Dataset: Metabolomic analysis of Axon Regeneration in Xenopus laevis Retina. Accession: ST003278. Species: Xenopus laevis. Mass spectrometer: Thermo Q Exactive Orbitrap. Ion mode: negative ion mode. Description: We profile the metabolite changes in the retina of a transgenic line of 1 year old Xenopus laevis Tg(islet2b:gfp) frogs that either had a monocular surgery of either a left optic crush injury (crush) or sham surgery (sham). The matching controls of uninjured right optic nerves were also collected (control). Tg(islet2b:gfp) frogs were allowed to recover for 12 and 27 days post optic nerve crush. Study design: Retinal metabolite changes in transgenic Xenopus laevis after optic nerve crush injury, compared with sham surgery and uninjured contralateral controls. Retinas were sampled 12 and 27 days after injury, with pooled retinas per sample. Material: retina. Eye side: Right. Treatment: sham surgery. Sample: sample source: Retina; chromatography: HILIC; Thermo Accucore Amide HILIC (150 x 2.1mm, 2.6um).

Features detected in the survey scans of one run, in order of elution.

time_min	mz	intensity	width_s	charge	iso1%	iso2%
1.51	262.9761	9.8e3	8	-	-	-
1.53	197.8036	2.0e4	6	-	-	-
1.55	162.8382	1.9e5	14	-	-	-
1.55	158.9902	1.1e5	4	-	-	-
1.55	164.8353	6.3e4	8	-	-	-
1.55	197.8122	2.3e4	6	-	-	-
1.56	68.9944	2.0e4	4	-	-	-
1.62	146.9651	1.4e5	4	-	-	-
1.62	185.8651	4.8e4	4	-	-	-
1.62	159.8686	3.2e4	7	-	-	-
1.62	143.8642	1.6e4	5	-	-	-
1.63	132.8669	1.3e5	5	-	-	-
1.63	158.9902	1.2e5	5	-	-	-
1.63	68.9944	3.0e4	5	-	-	-
1.63	139.0010	2.4e4	7	-	-	-
1.70	107.9927	9.6e4	4	-	-	-
1.70	92.0058	3.6e4	3	-	-	-
1.70	82.9706	2.6e4	8	-	-	-
1.70	93.0067	1.5e4	4	-	-	-
1.72	129.9748	9.9e4	3	-	-	-
1.72	164.8353	6.1e4	4	-	-	-
1.72	196.8109	5.6e4	15	-	-	-
1.72	190.9280	4.7e4	3	-	-	-
1.72	138.8592	4.4e4	17	-	-	-
1.72	186.0015	3.7e4	4	-	-	-
1.72	224.8033	2.8e4	7	-	-	-
1.72	135.0038	1.6e4	4	-	-	-
1.72	163.9074	8.4e3	4	-	-	-
1.72	179.8413	6.0e3	4	-	-	-
1.77	193.8151	1.8e5	9	-	-	-
1.77	203.7987	2.8e4	9	-	-	-
1.77	213.8829	2.1e4	4	-	-	-
1.77	122.8930	1.2e4	8	-	-	-
1.77	105.9593	1.2e4	7	-	-	-
1.77	173.0843	1.2e4	7	-	-	-
1.79	134.8649	2.6e5	6	-	-	-
1.79	160.8413	2.4e5	5	-	-	-
1.79	162.8383	2.4e5	10	-	-	-
1.79	221.8003	2.2e5	9	-	-	-
1.79	157.8715	1.3e5	7	-	-	-
1.79	129.9748	1.3e5	4	-	-	-
1.79	205.8393	1.1e5	8	-	-	-
1.79	207.8364	1.1e5	8	-	-	-
1.79	136.8610	9.1e4	9	-	-	-
1.79	191.8547	9.0e4	4	-	-	-
1.79	226.8238	6.1e4	10	-	-	-
1.79	186.8971	6.0e4	3	-	-	-
1.79	185.8652	6.0e4	7	-	-	-
1.79	138.8592	5.7e4	4	-	-	-
1.79	190.9280	5.1e4	4	-	-	-
1.79	180.9725	4.9e4	4	-	-	-
1.79	159.8686	4.9e4	8	-	-	-
1.79	119.9460	4.7e4	4	-	-	-
1.79	159.8779	3.7e4	4	-	-	-
1.79	240.9021	3.4e4	4	-	-	-
1.79	128.9586	2.9e4	4	-	-	-
1.79	248.9606	2.8e4	4	-	-	-
1.79	141.8672	2.4e4	8	-	-	-
1.79	207.9183	2.3e4	4	-	-	-
1.79	214.1346	2.1e4	9	-	-	-
1.79	186.1031	2.0e4	14	-	-	-
1.79	161.8750	2.0e4	4	-	-	-
1.79	168.8863	2.0e4	4	-	-	-
1.79	188.8942	1.8e4	4	-	-	-
1.79	158.8459	1.7e4	9	-	-	-
1.79	170.8702	1.6e4	4	-	-	-
1.79	189.9311	1.6e4	8	-	-	-
1.79	255.8223	1.5e4	9	-	-	-
1.79	143.8642	1.5e4	4	-	-	-
1.79	265.1482	1.4e4	5	-	-	-
1.79	213.9163	1.4e4	4	-	-	-
1.79	146.9378	1.3e4	7	-	-	-
1.79	316.9482	1.0e4	8	-	-	-
1.79	206.9214	9.6e3	9	-	-	-
1.79	258.9161	9.2e3	9	-	-	-
1.79	177.8442	8.9e3	8	-	-	-
1.79	325.1847	8.1e3	4	-	-	-
1.79	234.7615	7.7e3	5	-	-	-
1.79	384.9358	7.5e3	4	-	-	-
1.79	170.8833	7.4e3	9	-	-	-
1.79	372.1303	6.5e3	9	-	-	-
1.79	196.8925	6.3e3	17	-	-	-
1.79	276.8680	5.8e3	8	-	-	-
1.83	107.9927	9.5e4	8	-	-	-
1.83	92.0059	4.2e4	9	-	-	-
1.83	82.9707	3.7e4	6	-	-	-
1.83	197.8141	8.1e3	17	-	-	-
1.83	126.9212	6.5e3	4	-	-	-
1.86	254.0123	3.0e4	16	-	-	-
1.86	331.6553	2.1e4	5	-	-	-
1.86	329.6574	1.7e4	6	-	-	-
1.86	80.9155	1.5e4	5	-	-	-
1.86	78.9176	1.5e4	5	-	-	-
1.86	375.6049	1.1e4	4	-	-	-
1.86	333.6530	1.0e4	5	-	-	-
1.86	373.6070	7.7e3	6	-	-	-
1.86	377.6030	7.1e3	4	-	-	-
1.88	207.8365	1.8e5	4	-	-	-
1.88	205.8394	1.7e5	4	-	-	-
1.88	129.9749	1.6e5	4	-	-	-
1.88	212.8844	1.3e5	5	-	-	-
1.88	186.8972	1.1e5	5	-	-	-
1.88	185.8652	8.7e4	6	-	-	-
1.88	138.8593	8.1e4	4	-	-	-
1.88	190.9281	7.6e4	4	-	-	-
1.88	245.8950	7.3e4	7	-	-	-
1.88	239.9038	6.8e4	6	-	-	-
1.88	180.9726	6.0e4	4	-	-	-
1.88	159.8780	6.0e4	7	-	-	-
1.88	119.9460	5.9e4	8	-	-	-
1.88	224.9087	5.9e4	6	-	-	-
1.88	209.8336	5.4e4	4	-	-	-
1.88	240.9022	5.2e4	4	-	-	-
1.88	207.9184	4.7e4	5	-	-	-
1.88	161.8751	4.0e4	5	-	-	-
1.88	188.8610	3.8e4	7	-	-	-
1.88	197.8895	3.7e4	4	-	-	-
1.88	197.9629	3.3e4	4	-	-	-
1.88	231.9436	3.1e4	7	-	-	-
1.88	128.9586	3.0e4	4	-	-	-
1.88	168.8864	3.0e4	7	-	-	-
1.88	248.9607	2.9e4	5	-	-	-
1.88	141.8672	2.9e4	9	-	-	-
1.88	213.9164	2.5e4	5	-	-	-
1.88	180.8992	2.5e4	4	-	-	-
1.88	146.9378	2.2e4	9	-	-	-
1.88	122.8931	2.2e4	5	-	-	-
1.88	189.9312	2.1e4	4	-	-	-
1.88	195.9056	2.0e4	8	-	-	-
1.88	206.9214	1.8e4	7	-	-	-
1.88	121.9430	1.7e4	10	-	-	-
1.88	170.8703	1.7e4	4	-	-	-
1.88	422.2308	1.7e4	4	-	-	-
1.88	292.8967	1.7e4	9	-	-	-
1.88	162.9392	1.6e4	8	-	-	-
1.88	220.8345	1.6e4	5	-	-	-
1.88	159.8861	1.4e4	4	-	-	-
1.88	316.9483	1.4e4	10	-	-	-
1.88	215.8769	1.3e4	6	-	-	-
1.88	110.9747	1.2e4	10	-	-	-
1.88	258.9162	1.2e4	10	-	-	-
1.88	316.9216	1.2e4	13	-	-	-
1.88	275.9063	1.1e4	14	-	-	-
1.88	196.9466	1.1e4	9	-	-	-
1.88	247.8925	1.1e4	9	-	-	-
1.88	230.7663	1.1e4	5	-	-	-
1.88	325.1848	1.0e4	4	-	-	-
1.88	163.9075	1.0e4	9	-	-	-
1.88	161.8492	9.7e3	9	-	-	-
1.88	223.9118	9.7e3	15	-	-	-
1.88	242.8962	9.5e3	9	-	-	-
1.88	183.8975	9.3e3	9	-	-	-
1.88	173.0842	8.3e3	9	-	-	-
1.88	178.8334	7.8e3	7	-	-	-
1.88	253.7729	7.8e3	6	-	-	-
1.88	311.1691	7.4e3	14	-	-	-
1.88	182.8962	7.3e3	8	-	-	-
1.88	152.9247	7.0e3	15	-	-	-
1.88	204.7908	6.9e3	6	-	-	-
1.88	161.8844	6.4e3	9	-	-	-
1.88	225.8273	6.3e3	10	-	-	-
1.93	223.7984	2.9e5	3	-	-	-
1.93	162.9816	2.8e5	8	1	3	-
1.93	160.8412	2.4e5	6	1	3	-
1.93	225.7956	1.7e5	3	-	-	-
1.93	267.7483	1.6e5	9	-	-	-
1.93	180.8127	1.6e5	9	-	-	-
1.93	178.9767	1.2e5	6	1	4	24
1.93	136.8610	1.1e5	5	-	-	-
1.93	269.7463	1.0e5	9	-	-	-
1.93	336.0781	1.0e5	6	1	13	-
1.93	201.8212	9.1e4	4	-	-	-
1.93	159.8686	6.3e4	3	-	-	-
1.93	226.8238	6.3e4	5	-	-	-
1.93	352.0730	5.7e4	7	-	-	-
1.93	68.9944	5.5e4	10	-	-	-
1.93	220.8140	5.4e4	9	-	-	-
1.93	258.8296	5.3e4	12	-	-	-
1.93	218.8169	5.0e4	10	-	-	-
1.93	262.9762	4.9e4	9	-	-	-
1.93	139.0010	4.8e4	15	-	-	-
1.93	244.8068	4.5e4	10	-	-	-
1.93	186.0015	4.4e4	6	-	-	-
1.93	123.9010	4.1e4	9	-	-	-
1.93	180.8780	4.1e4	7	-	-	-
1.93	227.7937	4.0e4	7	-	-	-
1.93	246.8052	3.8e4	10	-	-	-
1.93	277.1309	3.7e4	9	-	-	-
1.93	271.7438	3.5e4	12	-	-	-
1.93	194.9881	3.5e4	15	-	-	-
1.93	203.7987	3.1e4	6	-	-	-
1.93	142.8957	3.0e4	10	-	-	-
1.93	249.0994	2.7e4	9	-	-	-
1.93	266.7795	2.3e4	15	-	-	-
1.93	436.0718	2.3e4	9	-	-	-
1.93	300.0968	2.1e4	10	-	-	-
1.93	190.8581	2.1e4	7	-	-	-
1.93	307.9611	2.0e4	6	-	-	-
1.93	125.8992	2.0e4	12	-	-	-
1.93	222.8112	1.8e4	10	-	-	-
1.93	236.0807	1.7e4	9	-	-	-
1.93	257.8194	1.7e4	9	-	-	-
1.93	248.8025	1.7e4	7	-	-	-
1.93	305.9636	1.6e4	6	-	-	-
1.93	314.1126	1.6e4	10	-	-	-
1.93	143.8643	1.6e4	6	-	-	-
1.93	248.9734	1.3e4	6	-	-	-
1.93	408.1794	1.2e4	13	-	-	-
1.93	144.8940	1.1e4	10	-	-	-
1.93	265.8777	1.1e4	8	-	-	-
1.93	312.7316	1.1e4	6	-	-	-
1.93	166.8325	1.0e4	9	-	-	-
1.93	203.8440	9.9e3	7	-	-	-
1.93	124.9830	9.6e3	8	-	-	-
1.93	179.8413	9.1e3	9	-	-	-
1.93	226.9783	9.1e3	9	-	-	-
1.93	228.8209	8.9e3	14	-	-	-
1.93	177.8648	8.9e3	5	-	-	-
1.93	146.9074	8.8e3	10	-	-	-
1.93	346.8721	8.6e3	7	-	-	-
1.93	210.8671	8.4e3	8	-	-	-
1.93	287.0781	8.3e3	10	-	-	-
1.93	210.8837	8.2e3	7	-	-	-
1.93	139.8960	8.2e3	10	-	-	-
1.93	109.9985	8.2e3	15	-	-	-
1.93	165.9022	7.9e3	26	-	-	-
1.93	189.8647	7.8e3	7	-	-	-
1.93	273.8275	7.7e3	6	-	-	-
1.93	368.0843	7.3e3	13	-	-	-
1.93	163.8387	7.2e3	9	-	-	-
1.93	232.8586	7.1e3	8	-	-	-
1.93	167.8359	6.8e3	8	-	-	-
1.93	186.8636	6.7e3	8	-	-	-
1.93	85.9984	5.9e3	10	-	-	-
1.93	349.9129	5.8e3	15	-	-	-
1.93	187.1065	5.7e3	8	-	-	-
1.93	191.9027	5.7e3	9	-	-	-
1.95	107.9927	2.5e5	4	-	-	-
1.95	80.9736	1.8e5	5	-	-	-
1.95	193.8151	1.7e5	6	-	-	-
1.95	207.8364	1.4e5	4	-	-	-
1.95	205.8393	1.3e5	4	-	-	-
1.95	233.8083	1.1e5	9	-	-	-
1.95	231.8104	9.7e4	9	-	-	-
1.95	92.0058	7.6e4	4	-	-	-
1.95	129.9748	6.8e4	5	-	-	-
1.95	196.8109	6.5e4	5	-	-	-
1.95	82.9707	6.2e4	8	-	-	-
1.95	182.8099	6.0e4	5	-	-	-
1.95	260.8276	4.9e4	6	-	-	-
1.95	209.8334	4.3e4	4	-	-	-
1.95	421.2271	4.0e4	9	-	-	-
1.95	235.8054	3.3e4	6	-	-	-
1.95	237.7649	3.2e4	9	-	-	-
1.95	93.0067	3.1e4	4	-	-	-
1.95	204.7910	3.0e4	4	-	-	-
1.95	263.1152	2.5e4	9	-	-	-
1.95	208.7862	2.5e4	9	-	-	-
1.95	268.7772	2.5e4	9	-	-	-
1.95	203.8193	2.4e4	5	-	-	-
1.95	124.9233	2.2e4	12	-	-	-
1.95	128.9585	2.0e4	6	-	-	-
1.95	208.9875	1.8e4	14	-	-	-
1.95	255.8223	1.7e4	9	-	-	-
1.95	78.9176	1.5e4	5	-	-	-
1.95	102.9556	1.5e4	6	-	-	-
1.95	189.9310	1.2e4	5	-	-	-
1.95	251.7869	1.2e4	3	-	-	-
1.95	82.9529	9.3e3	9	-	-	-
1.95	249.7893	7.0e3	5	-	-	-
1.95	275.8244	6.3e3	8	-	-	-
1.95	309.9585	5.8e3	16	-	-	-
1.97	245.7524	1.3e5	9	-	-	-
1.97	247.7495	1.4e4	7	-	-	-
1.97	144.8927	8.8e3	9	-	-	-
1.97	789.5465	6.2e3	3	-	-	-
1.98	222.7646	2.6e5	9	-	-	-
1.98	224.7626	1.9e5	9	-	-	-
1.98	180.8118	1.4e5	9	-	-	-
1.98	285.7079	1.3e5	9	1	2	85
1.98	220.7665	9.2e4	8	-	-	-
1.98	265.7503	7.9e4	12	-	-	-
1.98	199.8231	5.8e4	9	-	-	-
1.98	283.7100	5.6e4	9	-	-	-
1.98	186.1031	4.1e4	9	-	-	-
1.98	206.7890	4.0e4	9	-	-	-
1.98	226.7607	4.0e4	6	-	-	-
1.98	289.7030	3.8e4	9	-	-	-
1.98	252.0143	3.1e4	16	-	-	-
1.98	298.9432	1.3e4	13	-	-	-
1.98	315.6938	1.2e4	8	-	-	-
1.98	105.9593	1.2e4	20	-	-	-
1.98	277.7581	1.1e4	7	-	-	-
1.98	270.7513	1.1e4	10	-	-	-
1.98	309.6997	9.2e3	8	-	-	-
1.98	353.0763	6.6e3	9	-	-	-
2.00	134.8647	2.4e5	6	-	-	-
2.00	313.6959	2.9e4	10	-	-	-
2.00	204.7919	1.7e4	5	-	-	-
2.04	132.8669	2.9e5	9	-	-	-
2.04	136.8621	1.4e5	3	-	-	-
2.04	136.8610	4.8e4	3	-	-	-
2.04	226.7607	3.9e4	3	-	-	-
2.04	250.7389	6.1e3	9	-	-	-
2.05	160.8412	1.5e5	4	-	-	-
2.05	129.9748	2.9e4	4	-	-	-
2.05	173.0844	1.9e4	9	-	-	-
2.09	82.9706	4.5e4	3	-	-	-
2.09	68.9944	3.7e4	6	-	-	-
2.09	144.9909	2.8e4	5	-	-	-
2.09	112.9822	1.3e4	3	-	-	-
2.12	134.8639	2.9e5	5	-	-	-
2.12	182.8099	2.3e4	4	-	-	-
2.12	199.8231	2.1e4	4	-	-	-
2.12	312.7316	8.6e3	3	-	-	-
2.12	314.7292	5.7e3	6	-	-	-
2.16	107.9927	5.0e4	10	-	-	-
2.16	164.8353	3.1e4	5	-	-	-
2.16	129.9747	1.3e4	5	-	-	-
2.18	180.8118	1.4e5	15	-	-	-
2.18	267.7483	1.2e5	12	1	6	66
2.18	201.8212	8.3e4	5	-	-	-
2.18	265.7503	6.1e4	13	-	-	-
2.18	139.0010	4.7e4	4	-	-	-
2.18	313.6959	3.0e4	10	-	-	-
2.18	138.8592	2.9e4	6	-	-	-
2.18	315.6938	1.3e4	12	-	-	-
2.18	172.0832	1.0e4	5	-	-	-
2.18	290.7547	9.3e3	18	-	-	-
2.18	78.9175	7.6e3	4	-	-	-
2.18	197.8023	7.4e3	4	-	-	-
2.18	288.7567	6.2e3	14	-	-	-
2.18	186.8455	5.8e3	13	-	-	-
2.19	162.8383	2.1e5	8	-	-	-
2.19	224.7626	2.0e5	9	-	-	-
2.19	226.7607	5.0e4	9	-	-	-
2.19	191.8546	3.7e4	9	-	-	-
2.19	186.0014	3.4e4	8	-	-	-
2.19	311.6979	2.9e4	12	-	-	-
2.19	268.7773	1.9e4	10	-	-	-
2.19	331.6554	1.2e4	7	-	-	-
2.19	137.0082	1.2e4	6	-	-	-
2.19	98.9056	9.6e3	9	-	-	-
2.19	167.8508	8.7e3	9	-	-	-
2.19	250.7389	7.5e3	8	-	-	-
2.19	121.9120	6.5e3	16	-	-	-
2.19	286.7085	6.1e3	8	-	-	-
2.19	187.8937	6.0e3	13	-	-	-
2.25	201.8016	3.1e5	9	-	-	-
2.25	222.7646	2.6e5	9	-	-	-
2.25	160.8412	2.4e5	7	1	3	2
2.25	180.8126	2.2e5	4	-	-	-
2.25	80.9736	1.8e5	16	-	-	-
2.25	245.7524	1.6e5	8	-	-	-
2.25	193.8151	1.5e5	8	-	-	-
2.25	285.7079	1.4e5	8	-	-	-
2.25	165.0004	1.2e5	8	-	-	-
2.25	287.7055	1.2e5	8	-	-	-
2.25	220.7666	1.2e5	8	-	-	-
2.25	157.8715	1.2e5	10	-	-	-
2.25	107.9927	1.1e5	4	-	-	-
2.25	201.8213	9.7e4	5	-	-	-
2.25	214.1347	9.3e4	8	-	-	-
2.25	233.8083	8.5e4	4	-	-	-
2.25	231.8104	7.7e4	4	-	-	-
2.25	182.8099	7.2e4	7	-	-	-
2.25	186.1031	7.1e4	9	-	-	-
2.25	199.8231	6.6e4	7	-	-	-
2.25	82.9707	6.6e4	9	-	-	-
2.25	164.8354	6.5e4	16	-	-	-
2.25	139.0010	6.1e4	5	-	-	-
2.25	252.0143	5.4e4	8	-	-	-
2.25	254.0123	4.9e4	8	1	13	-
2.25	283.7100	4.9e4	9	-	-	-
2.25	289.7030	4.4e4	8	-	-	-
2.25	82.9529	4.2e4	4	-	-	-
2.25	204.7911	4.0e4	7	-	-	-
2.25	206.7889	3.6e4	8	-	-	-
2.25	194.9881	3.4e4	10	-	-	-
2.25	237.7650	3.4e4	9	-	-	-
2.25	391.1894	3.0e4	9	-	-	-
2.25	203.8193	3.0e4	9	-	-	-
2.25	142.8957	2.9e4	10	-	-	-
2.25	126.9213	2.7e4	5	-	-	-
2.25	80.9156	2.7e4	4	-	-	-
2.25	164.0041	2.7e4	9	-	-	-
2.25	124.9233	2.5e4	16	-	-	-
2.25	235.8054	2.3e4	8	-	-	-
2.25	191.0000	2.2e4	9	-	-	-
2.25	105.9593	2.2e4	9	-	-	-
2.25	208.7861	2.1e4	8	-	-	-
2.25	78.9176	2.1e4	5	-	-	-
2.25	247.7496	1.7e4	8	-	-	-
2.25	305.9635	1.6e4	4	-	-	-
2.25	138.0046	1.6e4	8	-	-	-
2.25	307.9609	1.5e4	7	-	-	-
2.25	351.9109	1.4e4	7	-	-	-
2.25	594.3224	1.2e4	9	1	34	-
2.25	158.8458	1.2e4	6	-	-	-
2.25	408.1794	1.2e4	8	1	36	-
